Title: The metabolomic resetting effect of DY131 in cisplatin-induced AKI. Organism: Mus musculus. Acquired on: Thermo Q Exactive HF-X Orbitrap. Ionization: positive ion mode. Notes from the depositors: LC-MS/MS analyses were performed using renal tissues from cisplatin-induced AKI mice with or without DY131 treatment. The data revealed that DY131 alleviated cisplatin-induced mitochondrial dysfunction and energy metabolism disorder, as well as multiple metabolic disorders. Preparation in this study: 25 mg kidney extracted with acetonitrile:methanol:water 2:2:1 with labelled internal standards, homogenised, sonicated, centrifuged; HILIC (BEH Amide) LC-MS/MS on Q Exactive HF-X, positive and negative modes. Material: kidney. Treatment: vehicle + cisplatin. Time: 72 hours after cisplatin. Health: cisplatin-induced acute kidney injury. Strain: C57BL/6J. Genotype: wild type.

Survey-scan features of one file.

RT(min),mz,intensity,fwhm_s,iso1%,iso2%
5.97,121.1,2.8e5,11,-,-
5.97,301.2,3.6e4,4,-,-
5.98,292.2,2.1e5,6,-,-
5.98,176.1,9.5e4,4,-,-
5.98,199.1,5.6e4,8,-,-
5.98,279.2,2.0e4,5,-,-
5.98,72.1,8.3e3,8,-,-
6.00,256.1,1.6e5,9,-,-
6.00,288.2,4.9e4,21,-,-
6.00,242.1,4.6e4,7,-,-
6.00,178.1,4.2e4,5,-,-
6.02,129.1,3.8e5,4,-,-
6.02,87.1,2.3e5,23,-,-
6.02,208.2,2.2e5,27,-,-
6.02,83.1,1.9e5,27,-,-
6.02,101.1,1.6e5,17,-,-
6.02,200.1,1.3e5,5,-,-
6.02,125.1,1.0e5,28,-,-
6.02,153.1,6.3e4,27,-,-
6.02,281.1,3.0e4,10,-,-
6.02,233.9,2.8e4,12,-,-
6.03,344.2,1.4e5,4,19,-
6.03,182.0,1.1e5,28,-,-
6.03,98.1,8.1e4,26,-,-
6.03,189.1,6.8e4,5,-,-
6.03,183.1,2.7e4,10,-,-
6.05,190.1,2.3e5,6,9,-
6.05,273.1,4.8e4,6,-,-
6.07,92.0,1.6e5,3,-,-
6.07,337.1,7.5e4,5,-,-
6.07,220.1,3.5e4,6,-,-
6.08,316.2,3.0e5,4,-,-
6.08,215.1,1.8e5,6,-,-
6.08,203.1,9.9e4,4,-,-
6.08,300.1,7.1e4,4,-,-
6.08,223.0,6.6e4,6,-,-
6.08,149.1,3.4e4,19,-,-
6.08,193.1,1.2e4,6,-,-
6.08,75.1,1.1e4,8,-,-
6.10,346.2,2.2e5,4,-,-
6.10,453.1,1.5e5,4,-,-
6.10,243.1,1.0e5,3,-,-
6.10,163.1,6.0e4,13,-,-
6.10,81.0,5.4e4,9,-,-
6.10,224.1,3.8e4,11,-,-
6.10,214.1,2.8e4,4,-,-
6.11,128.1,2.6e5,27,-,-
6.11,173.1,1.1e5,27,-,-
6.11,431.1,1.0e5,5,-,-
6.11,288.3,8.8e4,5,-,-
6.13,91.1,3.5e5,6,-,-
6.17,322.0,3.8e5,5,-,-
6.20,131.0,1.8e5,8,-,-
6.22,422.9,2.8e5,3,-,-
6.23,446.8,1.7e5,3,-,-
6.25,74.1,8.5e4,12,-,-
6.28,206.1,9.8e4,22,-,-
6.30,100.1,1.1e5,30,-,-
6.31,165.0,2.5e5,14,-,-
6.31,108.1,1.6e5,8,-,-
6.31,160.1,7.9e4,8,-,-
6.31,237.2,7.1e4,6,-,-
6.33,126.1,1.1e5,29,-,-
6.33,288.1,9.3e4,5,-,-
6.33,161.5,5.7e4,3,-,-
6.33,178.1,5.6e4,9,-,-
6.33,155.1,5.5e4,26,-,-
6.33,227.1,4.4e4,10,-,-
6.33,382.2,4.0e4,5,-,-
6.34,175.1,3.8e5,5,-,-
6.34,141.1,1.6e5,21,-,-
6.34,251.1,1.1e5,4,-,-
6.34,140.1,6.7e4,5,-,-
6.34,98.1,5.7e4,26,-,-
6.34,234.1,3.7e4,6,-,-
6.34,324.0,3.0e4,9,-,-
6.34,81.0,2.6e4,15,-,-
6.36,273.0,8.3e4,4,-,-
6.36,225.2,5.8e4,7,-,-
6.36,211.1,4.5e4,5,-,-
6.37,83.1,3.5e5,9,-,-
6.37,199.1,2.5e5,4,10,8
6.37,344.0,6.1e4,9,-,-
6.39,208.2,2.4e5,14,-,-
6.39,197.1,1.7e5,7,-,-
6.39,143.1,1.6e5,8,-,-
6.39,267.1,4.9e4,5,-,-
6.39,380.2,4.6e4,5,-,-
6.39,216.1,3.1e4,7,-,-
6.39,211.2,1.7e4,7,-,-
6.40,190.1,3.8e5,7,-,-
6.40,367.1,3.0e5,4,-,-
6.40,244.1,2.9e5,5,-,-
6.40,243.1,9.2e4,7,-,-
6.40,213.1,8.2e4,11,-,-
6.40,139.1,8.1e4,9,-,-
6.40,375.1,6.1e4,21,-,-
6.40,119.1,6.0e4,9,-,-
6.40,223.0,3.4e4,9,-,-
6.42,76.0,3.0e5,5,-,-
6.42,278.1,2.3e5,6,-,-
6.42,168.1,1.4e5,8,-,-
6.42,214.1,1.3e5,8,-,-
6.42,156.1,1.3e5,10,-,-
6.42,127.1,9.4e4,23,-,-
6.42,294.0,7.4e4,6,-,-
6.42,430.2,5.3e4,12,-,-
6.42,236.1,4.3e4,8,-,-
6.42,239.1,3.9e4,13,-,-
6.42,268.1,2.3e4,4,-,-
6.44,402.1,3.4e4,6,-,-
6.44,240.1,2.9e4,7,-,-
6.44,304.1,2.3e4,8,-,-
6.45,246.1,3.4e5,8,-,-
6.45,386.1,4.2e4,12,-,-
6.45,159.1,4.0e4,24,-,-
6.45,297.1,3.5e4,5,-,-
6.47,276.1,7.5e4,4,-,-
6.47,384.1,2.7e4,7,-,-
6.47,281.1,2.7e4,10,-,-
6.47,238.2,1.7e4,5,-,-
6.47,501.2,1.7e4,7,-,-
6.48,279.1,2.6e5,5,-,-
6.48,116.1,1.7e5,29,-,-
6.48,158.1,1.2e5,5,-,-
6.48,220.1,9.6e4,4,-,-
6.48,140.1,6.9e4,17,-,-
6.48,184.1,6.9e4,4,-,-
6.48,150.0,6.3e4,5,-,-
6.48,273.2,6.1e4,7,-,-
6.48,286.1,5.2e4,4,-,-
6.48,330.2,5.0e4,4,-,-
6.48,224.1,4.5e4,5,-,-
6.48,270.1,2.7e4,6,-,-
6.48,275.1,2.6e4,7,-,-
6.48,196.0,1.9e4,6,-,-
6.48,566.2,1.8e4,9,-,-
6.50,122.1,3.3e5,15,-,-
6.50,260.1,3.1e5,6,-,-
6.50,208.2,2.3e5,4,17,18
6.50,422.1,2.2e5,5,-,-
6.50,362.2,2.0e5,4,-,-
6.50,160.1,1.9e5,5,-,-
6.50,89.1,6.9e4,30,-,-
6.50,204.1,6.2e4,15,-,-
6.50,188.0,5.9e4,15,-,-
6.50,252.2,3.8e4,12,-,-
6.50,212.2,3.2e4,13,-,-
6.50,215.1,3.1e4,9,-,-
6.51,166.1,3.2e5,7,-,-
6.51,157.1,1.3e5,23,-,-
6.51,189.1,4.0e4,13,-,-
6.55,314.2,1.8e5,4,-,-
6.55,95.1,9.5e4,11,-,-
6.55,237.2,5.9e4,13,-,-
6.55,292.1,4.6e4,4,-,-
6.55,181.2,3.5e4,16,-,-
6.56,259.1,3.4e5,16,-,-
6.56,360.2,3.1e5,5,-,-
6.56,112.1,2.2e5,26,-,-
6.56,280.1,1.3e5,4,-,-
6.56,276.2,1.3e5,3,-,-
6.56,216.1,1.2e5,5,-,-
6.56,310.1,1.2e5,6,-,-
6.56,92.1,1.1e5,6,-,-
6.56,274.1,9.3e4,6,-,-
6.56,332.1,6.7e4,6,-,-
6.56,288.2,6.7e4,20,-,-
6.56,80.0,5.3e4,23,-,-
6.58,359.1,2.2e5,15,-,-
6.58,207.0,1.1e5,6,-,-
6.58,187.0,8.9e4,8,-,-
6.58,267.1,6.8e4,6,-,-
6.58,209.2,3.8e4,8,-,-
6.59,214.1,3.0e5,11,-,-
6.59,151.0,2.2e5,6,-,-
6.59,152.0,1.1e5,7,-,-
6.59,315.1,1.1e5,4,-,-
6.59,527.1,8.9e4,4,-,-
6.59,353.1,8.3e4,3,-,-
6.59,145.1,7.7e4,7,-,-
6.59,194.2,6.5e4,25,-,-
6.59,291.1,6.1e4,4,-,-
6.59,256.3,5.7e4,25,-,-
6.59,337.1,4.3e4,7,-,-
6.59,139.1,3.9e4,16,-,-
6.61,236.1,3.1e5,5,-,-
6.61,141.1,2.0e5,9,-,-
6.61,301.1,1.1e5,4,-,-
6.61,446.1,3.0e4,17,-,-
6.61,75.5,1.9e4,8,-,-
6.62,208.2,2.7e5,4,-,-
6.62,243.0,1.4e5,3,-,-
6.62,379.1,1.1e5,10,37,-
6.62,113.1,1.1e5,6,-,-
6.62,212.0,7.7e4,4,-,-
6.64,262.1,2.4e5,7,-,-
6.64,182.1,1.7e5,5,-,-
6.64,270.1,7.3e4,6,-,-
6.64,252.2,4.3e4,5,-,-
